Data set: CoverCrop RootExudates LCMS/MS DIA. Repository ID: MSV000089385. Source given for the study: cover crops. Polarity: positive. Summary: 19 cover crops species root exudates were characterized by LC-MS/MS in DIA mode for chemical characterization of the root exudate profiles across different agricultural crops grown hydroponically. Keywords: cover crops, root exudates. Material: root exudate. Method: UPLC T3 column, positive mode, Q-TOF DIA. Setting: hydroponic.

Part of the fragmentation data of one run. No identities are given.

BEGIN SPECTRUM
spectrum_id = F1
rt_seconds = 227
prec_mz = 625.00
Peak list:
80.050 , 198
84.960 , 175
91.055 , 225
105.070 , 141
108.045 , 163
112.112 , 267
123.081 , 175
134.061 , 172
136.040 , 610
194.082 , 953
201.048 , 160
207.099 , 202
242.176 , 308
265.106 , 170
267.120 , 145
276.161 , 318
279.097 , 220
285.173 , 167
295.116 , 999
328.192 , 458
340.227 , 544
347.168 , 175
353.156 , 154
363.199 , 144
367.174 , 149
437.235 , 340
451.216 , 186
493.299 , 146
END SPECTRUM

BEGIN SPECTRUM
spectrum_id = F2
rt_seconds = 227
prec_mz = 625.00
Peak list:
80.050 , 109
84.960 , 123
91.055 , 165
105.071 , 113
112.112 , 185
123.081 , 139
134.061 , 118
136.040 , 316
194.082 , 628
201.048 , 126
207.100 , 173
242.176 , 417
265.106 , 135
276.161 , 208
279.096 , 137
285.172 , 168
295.116 , 999
296.121 , 139
313.168 , 110
328.192 , 509
340.228 , 469
347.169 , 140
353.158 , 117
367.172 , 109
437.236 , 608
438.239 , 125
451.214 , 190
493.301 , 163
END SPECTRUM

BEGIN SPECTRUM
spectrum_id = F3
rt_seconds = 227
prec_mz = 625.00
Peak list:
84.960 , 88
91.055 , 124
105.070 , 94
109.065 , 85
112.112 , 144
123.081 , 108
136.039 , 117
169.087 , 93
194.082 , 300
201.048 , 91
207.100 , 162
242.176 , 424
265.105 , 81
270.149 , 85
276.161 , 123
279.097 , 114
285.172 , 179
295.116 , 925
296.119 , 125
313.167 , 99
328.191 , 484
329.192 , 102
340.227 , 385
347.168 , 108
437.236 , 999
438.239 , 193
451.215 , 211
493.299 , 163
END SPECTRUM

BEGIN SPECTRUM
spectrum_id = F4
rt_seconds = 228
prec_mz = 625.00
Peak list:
84.960 , 54
91.054 , 63
105.070 , 47
112.112 , 79
123.081 , 61
169.086 , 44
194.082 , 75
201.048 , 48
207.100 , 85
242.175 , 210
270.149 , 46
279.095 , 53
285.172 , 98
295.116 , 464
296.120 , 63
297.129 , 45
313.168 , 54
328.191 , 277
329.193 , 59
333.189 , 53
340.227 , 206
347.167 , 75
353.156 , 53
437.236 , 999
438.239 , 195
451.215 , 135
453.210 , 49
493.299 , 85
END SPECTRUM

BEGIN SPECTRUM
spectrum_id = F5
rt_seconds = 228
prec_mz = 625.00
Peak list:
91.054 , 40
112.113 , 49
123.081 , 34
133.087 , 37
207.099 , 39
242.175 , 87
270.149 , 38
279.094 , 33
285.172 , 67
295.115 , 194
313.167 , 40
328.191 , 189
329.193 , 38
333.189 , 51
340.227 , 122
347.168 , 52
353.157 , 36
437.235 , 999
438.239 , 195
439.240 , 31
451.214 , 85
453.210 , 48
493.300 , 43
END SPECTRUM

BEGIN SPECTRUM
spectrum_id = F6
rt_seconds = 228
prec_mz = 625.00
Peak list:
91.054 , 31
112.112 , 40
133.088 , 41
242.175 , 31
285.172 , 53
295.115 , 83
328.191 , 150
333.188 , 47
340.227 , 85
347.169 , 30
437.236 , 999
437.447 , 34
438.239 , 185
439.242 , 34
451.214 , 61
453.210 , 47
END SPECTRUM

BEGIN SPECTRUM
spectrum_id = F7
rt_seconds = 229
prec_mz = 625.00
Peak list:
112.112 , 32
133.087 , 35
285.172 , 36
295.116 , 35
328.191 , 105
333.188 , 30
340.226 , 66
437.235 , 999
437.447 , 37
438.239 , 190
439.241 , 33
451.215 , 50
453.209 , 46
END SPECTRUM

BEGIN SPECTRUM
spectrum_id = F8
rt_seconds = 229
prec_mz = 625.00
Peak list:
133.087 , 36
328.191 , 35
340.227 , 107
437.235 , 999
437.447 , 38
438.239 , 194
439.241 , 31
451.215 , 36
453.209 , 47
END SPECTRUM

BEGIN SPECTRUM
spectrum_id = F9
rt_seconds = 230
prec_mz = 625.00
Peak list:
133.087 , 35
340.228 , 184
341.231 , 42
437.236 , 999
437.448 , 39
438.240 , 193
439.242 , 30
451.216 , 35
453.210 , 50
END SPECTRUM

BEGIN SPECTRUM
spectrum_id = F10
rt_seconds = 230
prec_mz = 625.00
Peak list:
133.087 , 38
320.222 , 31
340.227 , 249
341.231 , 57
437.236 , 999
437.447 , 38
438.240 , 196
439.241 , 33
451.215 , 34
453.209 , 47
END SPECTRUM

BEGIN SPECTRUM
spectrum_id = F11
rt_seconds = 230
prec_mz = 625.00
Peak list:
133.087 , 38
340.227 , 205
341.231 , 46
437.236 , 999
437.447 , 39
438.239 , 199
439.241 , 35
451.214 , 30
453.210 , 49
END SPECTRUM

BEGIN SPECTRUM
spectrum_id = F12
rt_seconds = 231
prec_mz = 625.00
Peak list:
133.087 , 50
340.227 , 118
437.235 , 999
438.239 , 190
451.215 , 36
453.209 , 64
END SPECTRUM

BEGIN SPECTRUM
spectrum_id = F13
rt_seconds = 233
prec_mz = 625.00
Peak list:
84.960 , 110
91.054 , 307
105.070 , 104
112.112 , 177
123.081 , 131
192.102 , 155
201.048 , 106
207.100 , 106
209.079 , 105
235.131 , 101
253.105 , 96
265.103 , 111
265.142 , 155
279.121 , 109
295.117 , 95
301.072 , 122
310.181 , 156
312.196 , 134
323.148 , 167
347.167 , 114
353.156 , 251
367.172 , 107
395.215 , 100
436.223 , 114
437.236 , 999
438.238 , 193
507.315 , 245
584.439 , 234
END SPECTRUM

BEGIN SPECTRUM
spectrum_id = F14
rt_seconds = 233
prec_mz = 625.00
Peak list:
84.960 , 289
91.054 , 999
109.066 , 292
112.112 , 501
123.080 , 305
150.092 , 265
192.102 , 681
201.049 , 305
207.099 , 277
209.078 , 268
253.105 , 320
265.141 , 408
279.119 , 498
301.073 , 318
310.181 , 465
312.195 , 471
323.148 , 391
347.165 , 275
353.157 , 690
355.172 , 313
395.214 , 342
436.224 , 407
437.234 , 939
458.253 , 278
505.298 , 296
507.315 , 812
584.438 , 670
619.414 , 305
END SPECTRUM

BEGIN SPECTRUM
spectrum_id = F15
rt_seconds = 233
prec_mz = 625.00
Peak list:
84.960 , 256
91.054 , 999
109.065 , 243
112.113 , 420
123.081 , 284
150.092 , 328
192.102 , 882
201.049 , 288
207.099 , 271
209.079 , 247
253.105 , 303
265.141 , 383
279.095 , 264
279.120 , 365
299.163 , 251
310.181 , 523
312.197 , 507
323.148 , 313
353.157 , 671
355.172 , 291
395.214 , 295
436.223 , 358
437.233 , 342
458.252 , 360
505.299 , 304
507.314 , 872
584.438 , 594
619.415 , 351
END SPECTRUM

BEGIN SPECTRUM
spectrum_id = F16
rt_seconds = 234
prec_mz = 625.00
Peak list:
84.960 , 242
91.055 , 925
105.070 , 225
108.081 , 224
109.066 , 226
112.113 , 446
115.054 , 224
123.081 , 244
150.092 , 319
170.118 , 234
192.102 , 999
201.048 , 230
259.152 , 233
265.141 , 323
279.118 , 384
310.181 , 546
312.196 , 646
323.147 , 294
339.142 , 224
353.157 , 621
355.170 , 229
395.214 , 313
440.253 , 232
458.253 , 507
505.299 , 291
507.315 , 917
584.438 , 547
619.416 , 361
END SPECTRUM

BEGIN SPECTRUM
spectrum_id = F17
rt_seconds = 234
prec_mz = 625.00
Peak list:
84.960 , 224
91.055 , 843
105.070 , 212
108.081 , 234
109.066 , 200
109.101 , 202
112.112 , 342
123.081 , 247
134.060 , 189
149.089 , 306
150.091 , 347
170.118 , 235
192.102 , 994
201.048 , 209
259.153 , 205
265.142 , 266
279.123 , 248
310.180 , 468
312.196 , 656
323.146 , 230
353.157 , 528
395.215 , 302
440.255 , 220
458.253 , 533
507.315 , 999
508.318 , 238
584.438 , 561
619.416 , 341
END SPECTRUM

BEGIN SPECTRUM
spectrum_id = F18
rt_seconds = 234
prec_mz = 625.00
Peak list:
77.039 , 139
84.960 , 141
91.055 , 547
105.070 , 145
108.081 , 154
109.101 , 158
112.113 , 239
123.080 , 142
149.084 , 141
150.092 , 263
170.117 , 173
192.102 , 761
201.047 , 150
259.151 , 147
265.141 , 139
279.107 , 133
279.122 , 164
310.181 , 212
312.196 , 366
320.222 , 139
323.146 , 136
353.157 , 281
395.215 , 193
458.253 , 282
507.315 , 999
508.319 , 256
584.438 , 384
619.415 , 290
END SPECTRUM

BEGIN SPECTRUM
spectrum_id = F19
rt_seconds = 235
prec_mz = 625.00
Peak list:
77.039 , 107
84.960 , 101
91.055 , 443
105.070 , 111
108.081 , 113
109.102 , 131
112.112 , 158
123.081 , 133
134.060 , 118
149.084 , 113
150.091 , 210
170.118 , 131
192.102 , 606
201.047 , 109
259.152 , 101
279.121 , 197
310.182 , 112
311.111 , 100
312.196 , 178
320.222 , 108
353.156 , 163
395.214 , 165
440.254 , 103
458.253 , 122
507.315 , 999
508.318 , 256
584.438 , 263
619.415 , 216
END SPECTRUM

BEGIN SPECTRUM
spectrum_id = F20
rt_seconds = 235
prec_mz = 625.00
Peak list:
77.039 , 93
84.960 , 88
91.054 , 484
105.070 , 97
108.081 , 111
109.101 , 106
112.112 , 156
123.081 , 118
134.060 , 108
149.085 , 109
150.092 , 219
165.070 , 100
170.118 , 118
192.102 , 579
226.123 , 110
259.152 , 103
279.107 , 113
279.124 , 139
295.116 , 92
312.196 , 108
320.223 , 109
353.157 , 152
395.214 , 181
440.255 , 101
507.315 , 999
508.318 , 261
584.438 , 258
619.416 , 224
END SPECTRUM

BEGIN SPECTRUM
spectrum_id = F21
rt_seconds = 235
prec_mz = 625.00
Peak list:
84.960 , 104
91.054 , 704
105.070 , 107
108.081 , 113
109.101 , 117
112.112 , 174
123.080 , 130
134.060 , 103
149.087 , 161
150.091 , 212
165.070 , 150
170.118 , 113
192.102 , 623
201.047 , 109
226.123 , 139
259.152 , 133
279.118 , 257
290.212 , 103
310.182 , 105
320.222 , 132
321.219 , 110
353.157 , 143
395.215 , 318
440.254 , 170
507.315 , 999
508.318 , 263
584.438 , 339
619.414 , 299
END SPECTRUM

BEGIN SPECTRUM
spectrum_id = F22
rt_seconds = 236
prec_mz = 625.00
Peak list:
91.054 , 999
109.101 , 135
112.112 , 217
114.091 , 137
115.054 , 123
123.081 , 148
148.112 , 127
150.092 , 190
165.070 , 225
170.117 , 136
192.102 , 508
208.112 , 123
226.122 , 166
259.152 , 145
279.120 , 201
310.184 , 129
320.222 , 141
321.218 , 142
353.156 , 162
395.215 , 542
440.254 , 309
505.300 , 141
507.315 , 924
508.318 , 238
584.438 , 432
585.441 , 137
619.415 , 469
620.418 , 161
END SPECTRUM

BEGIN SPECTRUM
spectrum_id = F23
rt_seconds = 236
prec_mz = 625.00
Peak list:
91.054 , 999
109.101 , 159
112.112 , 219
114.091 , 150
123.080 , 161
148.112 , 161
157.076 , 162
165.070 , 227
170.118 , 180
184.133 , 141
192.102 , 335
226.123 , 219
259.151 , 167
279.116 , 321
309.196 , 157
320.221 , 154
321.218 , 153
323.148 , 148
353.157 , 146
395.215 , 639
440.254 , 411
505.299 , 165
507.315 , 925
508.319 , 262
584.438 , 452
585.442 , 141
619.415 , 748
620.417 , 225
END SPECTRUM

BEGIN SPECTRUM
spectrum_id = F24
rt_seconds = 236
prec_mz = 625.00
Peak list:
91.054 , 848
109.101 , 245
112.112 , 279
114.092 , 183
123.081 , 169
148.112 , 193
157.076 , 163
165.070 , 181
170.117 , 300
184.133 , 164
192.101 , 185
208.113 , 172
226.123 , 268
259.152 , 209
270.206 , 193
279.121 , 224
321.219 , 201
323.146 , 169
353.157 , 174
367.172 , 164
395.214 , 583
440.254 , 369
507.315 , 999
508.317 , 263
521.256 , 169
584.438 , 425
619.415 , 833
620.419 , 257
END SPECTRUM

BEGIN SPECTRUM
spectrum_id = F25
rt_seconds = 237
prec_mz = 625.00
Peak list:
91.054 , 472
100.112 , 144
109.101 , 326
112.112 , 226
123.081 , 150
148.112 , 150
170.118 , 396
184.132 , 167
208.111 , 152
226.123 , 265
259.151 , 154
270.207 , 273
279.120 , 195
310.182 , 150
312.196 , 243
320.222 , 174
321.219 , 172
323.147 , 164
328.191 , 159
367.172 , 152
395.215 , 363
440.254 , 192
507.315 , 999
508.318 , 257
521.257 , 181
584.438 , 262
619.415 , 596
620.418 , 202
END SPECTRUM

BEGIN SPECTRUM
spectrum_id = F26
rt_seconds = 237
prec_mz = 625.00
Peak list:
85.029 , 140
91.055 , 257
100.112 , 142
109.101 , 278
112.112 , 184
148.112 , 137
152.107 , 130
170.117 , 371
184.133 , 188
208.113 , 130
226.123 , 233
270.207 , 244
310.181 , 127
312.196 , 332
320.222 , 177
321.219 , 145
323.147 , 147
328.191 , 160
333.188 , 130
353.156 , 135
367.171 , 133
395.215 , 220
507.315 , 999
508.317 , 261
521.258 , 175
584.437 , 151
619.415 , 419
620.418 , 136
END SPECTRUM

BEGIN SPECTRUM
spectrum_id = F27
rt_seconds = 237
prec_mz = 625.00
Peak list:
85.029 , 121
91.055 , 158
100.112 , 113
109.101 , 169
112.112 , 134
148.112 , 138
170.117 , 207
184.134 , 173
208.113 , 127
226.123 , 213
270.207 , 147
310.181 , 101
312.196 , 375
320.222 , 215
321.220 , 129
323.147 , 116
328.191 , 140
333.189 , 142
353.157 , 126
367.172 , 101
395.214 , 140
458.253 , 350
507.315 , 999
508.317 , 256
521.256 , 110
584.438 , 133
619.415 , 349
620.418 , 106
END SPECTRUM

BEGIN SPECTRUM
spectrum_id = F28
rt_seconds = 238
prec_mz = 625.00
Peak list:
85.029 , 113
91.055 , 137
100.113 , 107
109.102 , 95
112.113 , 124
148.112 , 173
170.118 , 113
184.134 , 149
208.112 , 143
226.123 , 239
310.182 , 94
312.196 , 418
313.199 , 87
320.222 , 274
321.221 , 117
323.148 , 99
328.191 , 125
333.189 , 152
353.157 , 147
367.172 , 90
395.214 , 125
458.254 , 885
459.257 , 235
507.315 , 999
508.318 , 246
584.439 , 157
619.415 , 314
620.417 , 93
END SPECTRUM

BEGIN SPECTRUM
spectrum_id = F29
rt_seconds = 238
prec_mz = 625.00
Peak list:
91.054 , 72
100.112 , 50
112.113 , 72
123.081 , 51
148.113 , 147
184.133 , 58
208.113 , 103
226.123 , 178
265.141 , 52
310.182 , 60
312.196 , 329
313.199 , 62
320.222 , 173
321.221 , 91
323.146 , 66
328.191 , 74
330.206 , 50
333.188 , 96
347.168 , 65
353.157 , 89
395.214 , 88
458.254 , 999
459.257 , 272
507.315 , 674
508.318 , 169
584.437 , 110
619.415 , 186
620.419 , 59
END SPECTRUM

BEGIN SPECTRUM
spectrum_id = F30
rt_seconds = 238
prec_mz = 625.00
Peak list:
91.054 , 51
112.112 , 52
114.092 , 36
120.082 , 36
148.112 , 109
208.112 , 80
226.123 , 140
265.142 , 34
310.181 , 50
312.196 , 313
313.199 , 62
320.222 , 92
321.219 , 78
323.147 , 45
328.190 , 70
330.207 , 57
333.189 , 72
347.168 , 52
353.157 , 61
395.215 , 80
436.223 , 37
458.254 , 999
459.257 , 278
460.260 , 42
507.315 , 471
508.318 , 122
584.438 , 71
619.414 , 107
END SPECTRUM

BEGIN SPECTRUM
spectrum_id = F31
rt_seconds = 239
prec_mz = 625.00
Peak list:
91.054 , 42
112.112 , 42
120.082 , 33
148.113 , 62
208.113 , 62
226.123 , 103
310.181 , 40
312.196 , 260
313.199 , 52
320.223 , 43
321.219 , 77
323.147 , 39
328.191 , 66
330.207 , 61
333.189 , 55
347.168 , 45
353.157 , 38
395.215 , 59
436.223 , 41
458.254 , 999
458.471 , 34
459.258 , 273
460.260 , 44
481.262 , 56
507.316 , 318
508.319 , 80
584.439 , 41
619.416 , 68
END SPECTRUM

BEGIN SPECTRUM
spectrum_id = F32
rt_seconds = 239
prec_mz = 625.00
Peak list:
208.112 , 41
226.123 , 74
312.196 , 150
321.218 , 57
323.147 , 35
328.191 , 51
330.206 , 42
333.188 , 58
347.167 , 34
395.215 , 40
436.223 , 46
458.254 , 999
458.470 , 37
459.257 , 274
460.260 , 43
481.262 , 117
507.315 , 189
508.318 , 48
619.415 , 47
END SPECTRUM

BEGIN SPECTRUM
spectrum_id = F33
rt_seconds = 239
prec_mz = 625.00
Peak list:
208.112 , 36
226.123 , 67
312.196 , 84
321.096 , 32
321.219 , 38
323.147 , 36
328.191 , 39
333.189 , 70
347.168 , 31
395.215 , 34
436.223 , 48
458.255 , 999
459.258 , 230
481.262 , 251
482.266 , 47
507.315 , 162
508.318 , 40
619.415 , 45
END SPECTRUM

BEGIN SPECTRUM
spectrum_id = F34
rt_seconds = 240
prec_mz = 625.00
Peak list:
226.123 , 47
312.196 , 36
333.189 , 57
436.224 , 37
458.254 , 999
459.258 , 253
460.262 , 39
481.262 , 332
482.266 , 68
507.315 , 148
508.319 , 37
619.415 , 40
END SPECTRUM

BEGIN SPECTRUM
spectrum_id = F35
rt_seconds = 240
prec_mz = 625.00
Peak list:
133.087 , 31
208.113 , 41
226.123 , 68
312.197 , 36
321.096 , 46
323.146 , 42
333.188 , 63
367.173 , 34
436.223 , 35
458.254 , 999
458.470 , 37
459.258 , 289
460.260 , 42
481.262 , 721
482.266 , 146
495.241 , 38
497.235 , 40
507.316 , 305
508.318 , 77
619.416 , 83
END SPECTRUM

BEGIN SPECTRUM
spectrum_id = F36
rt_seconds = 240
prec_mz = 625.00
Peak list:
133.087 , 43
208.113 , 43
226.123 , 74
269.092 , 48
312.196 , 34
321.097 , 52
323.147 , 42
333.188 , 43
458.254 , 580
459.260 , 176
481.262 , 999
481.484 , 36
482.266 , 205
483.268 , 36
495.241 , 40
497.236 , 57
507.315 , 365
508.318 , 92
619.415 , 95
620.419 , 32
END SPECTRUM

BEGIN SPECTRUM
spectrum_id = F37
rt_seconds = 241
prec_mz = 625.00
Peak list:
133.087 , 44
208.112 , 37
226.123 , 66
269.093 , 48
321.096 , 42
323.147 , 32
458.254 , 222
459.264 , 83
481.262 , 999
481.484 , 37
482.265 , 204
483.268 , 38
495.241 , 39
497.236 , 59
507.315 , 294
508.318 , 70
619.415 , 93
620.418 , 31
END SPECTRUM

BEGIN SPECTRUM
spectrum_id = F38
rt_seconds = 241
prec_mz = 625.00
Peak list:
133.088 , 46
208.112 , 34
226.123 , 57
269.093 , 32
321.096 , 38
323.147 , 31
355.201 , 34
458.254 , 76
459.273 , 38
481.262 , 999
481.484 , 37
482.266 , 212
483.268 , 38
495.242 , 35
497.236 , 59
507.316 , 225
508.318 , 56
619.415 , 95
620.419 , 31
END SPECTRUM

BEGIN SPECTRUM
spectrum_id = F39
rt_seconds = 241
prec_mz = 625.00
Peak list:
133.088 , 44
146.061 , 31
208.113 , 34
226.123 , 54
321.096 , 41
355.201 , 79
459.278 , 30
481.262 , 999
481.484 , 37
482.266 , 208
483.267 , 37
495.241 , 30
497.235 , 55
507.315 , 201
508.318 , 48
619.415 , 98
620.418 , 34
END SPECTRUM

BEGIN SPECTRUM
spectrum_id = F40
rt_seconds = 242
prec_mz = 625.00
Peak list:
120.082 , 33
133.087 , 41
146.060 , 56
208.113 , 34
226.123 , 50
321.096 , 44
355.202 , 157
356.205 , 36
391.194 , 31
481.262 , 999
481.484 , 38
482.266 , 208
483.268 , 37
497.236 , 59
507.315 , 172
508.318 , 45
619.415 , 87
620.419 , 31
END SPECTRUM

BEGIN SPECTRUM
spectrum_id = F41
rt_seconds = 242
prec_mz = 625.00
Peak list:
105.070 , 31
120.081 , 40
133.087 , 54
146.060 , 83
208.113 , 30
226.123 , 43
321.096 , 58
355.202 , 230
356.205 , 49
459.280 , 31
481.262 , 999
482.266 , 214
497.236 , 73
507.315 , 139
508.318 , 34
619.415 , 89
END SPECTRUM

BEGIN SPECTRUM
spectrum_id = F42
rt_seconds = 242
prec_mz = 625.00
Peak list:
120.081 , 34
133.087 , 55
146.060 , 75
321.096 , 57
355.202 , 207
356.205 , 47
459.280 , 34
481.262 , 999
482.266 , 170
497.236 , 76
507.315 , 82
619.415 , 59
END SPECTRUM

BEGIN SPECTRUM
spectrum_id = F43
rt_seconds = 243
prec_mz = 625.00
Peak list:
133.087 , 43
146.061 , 60
321.095 , 42
355.202 , 165
356.206 , 37
481.262 , 999
482.265 , 171
483.270 , 34
497.236 , 60
507.316 , 57
619.415 , 35
END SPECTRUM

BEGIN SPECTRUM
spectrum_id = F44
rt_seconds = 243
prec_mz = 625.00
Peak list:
146.060 , 61
321.096 , 34
355.202 , 170
356.206 , 39
481.262 , 999
482.266 , 182
497.236 , 42
507.315 , 60
END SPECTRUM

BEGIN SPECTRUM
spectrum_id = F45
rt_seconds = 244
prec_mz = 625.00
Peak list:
103.054 , 39
105.070 , 51
120.081 , 75
128.051 , 37
133.087 , 41
146.060 , 172
166.051 , 31
208.113 , 30
226.123 , 36
250.123 , 32
268.134 , 40
321.096 , 58
355.202 , 477
356.206 , 107
481.262 , 999
481.484 , 38
482.266 , 212
483.267 , 38
495.241 , 51
497.236 , 63
507.315 , 179
508.318 , 45
619.415 , 58
END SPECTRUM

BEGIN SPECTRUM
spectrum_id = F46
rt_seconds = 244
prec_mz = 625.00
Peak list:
91.055 , 49
103.055 , 83
105.070 , 106
110.061 , 53
112.112 , 55
120.081 , 162
128.052 , 80
131.050 , 51
146.061 , 362
166.050 , 94
166.086 , 61
192.067 , 62
208.112 , 64
222.128 , 65
226.124 , 71
250.123 , 68
268.133 , 77
296.128 , 46
321.097 , 55
355.202 , 999
356.205 , 231
481.262 , 886
482.266 , 179
495.241 , 53
497.236 , 56
507.315 , 368
508.318 , 96
619.414 , 119
END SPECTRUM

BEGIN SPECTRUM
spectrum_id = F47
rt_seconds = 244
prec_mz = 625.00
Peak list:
91.055 , 51
95.048 , 45
103.054 , 80
105.070 , 111
110.061 , 58
112.113 , 63
120.081 , 173
128.052 , 86
131.049 , 50
146.060 , 369
147.066 , 48
166.050 , 113
166.086 , 63
192.066 , 64
208.112 , 59
222.128 , 66
226.124 , 66
250.123 , 69
268.134 , 80
296.128 , 48
355.202 , 999
356.206 , 232
481.262 , 318
482.266 , 62
499.195 , 69
507.315 , 287
508.318 , 71
619.414 , 123
END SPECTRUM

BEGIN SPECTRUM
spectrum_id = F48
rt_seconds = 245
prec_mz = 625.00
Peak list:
91.055 , 50
103.054 , 72
105.070 , 109
110.061 , 56
112.112 , 60
120.081 , 164
128.051 , 78
131.050 , 56
146.060 , 358
147.065 , 44
166.050 , 116
166.086 , 62
192.066 , 59
208.112 , 52
222.128 , 65
226.124 , 53
250.123 , 64
254.118 , 39
268.133 , 76
296.129 , 48
355.202 , 999
356.205 , 239
477.212 , 54
481.262 , 87
499.194 , 97
507.315 , 149
508.318 , 38
619.413 , 90
END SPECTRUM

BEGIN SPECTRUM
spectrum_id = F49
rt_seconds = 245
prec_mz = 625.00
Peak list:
91.054 , 39
103.055 , 87
105.070 , 111
110.061 , 51
112.113 , 52
120.081 , 185
128.051 , 84
131.050 , 56
146.060 , 398
147.066 , 51
166.050 , 107
166.086 , 68
192.066 , 69
208.113 , 47
222.129 , 71
226.123 , 47
250.123 , 75
254.118 , 47
268.134 , 91
296.128 , 49
336.225 , 34
355.202 , 999
355.392 , 37
356.205 , 259
477.213 , 48
499.194 , 81
507.315 , 56
619.414 , 64
END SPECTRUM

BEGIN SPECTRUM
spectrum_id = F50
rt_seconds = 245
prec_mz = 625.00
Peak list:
91.055 , 37
95.047 , 31
103.054 , 100
105.070 , 127
110.061 , 49
112.112 , 34
120.081 , 205
128.050 , 100
131.050 , 65
146.060 , 478
147.065 , 60
166.050 , 93
166.086 , 80
192.066 , 83
208.112 , 45
222.128 , 82
226.124 , 33
250.123 , 85
254.118 , 53
268.134 , 105
296.128 , 60
296.202 , 34
355.202 , 999
355.392 , 46
356.205 , 300
357.207 , 33
499.195 , 38
619.413 , 32
END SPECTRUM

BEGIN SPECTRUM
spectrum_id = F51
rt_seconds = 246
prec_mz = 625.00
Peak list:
103.054 , 87
105.070 , 105
110.061 , 37
120.081 , 184
128.050 , 87
131.050 , 58
146.060 , 429
147.065 , 56
166.050 , 77
166.086 , 67
192.066 , 73
208.114 , 38
222.128 , 76
250.123 , 80
254.118 , 49
268.134 , 94
296.129 , 53
296.201 , 195
297.204 , 47
355.202 , 999
356.206 , 209
END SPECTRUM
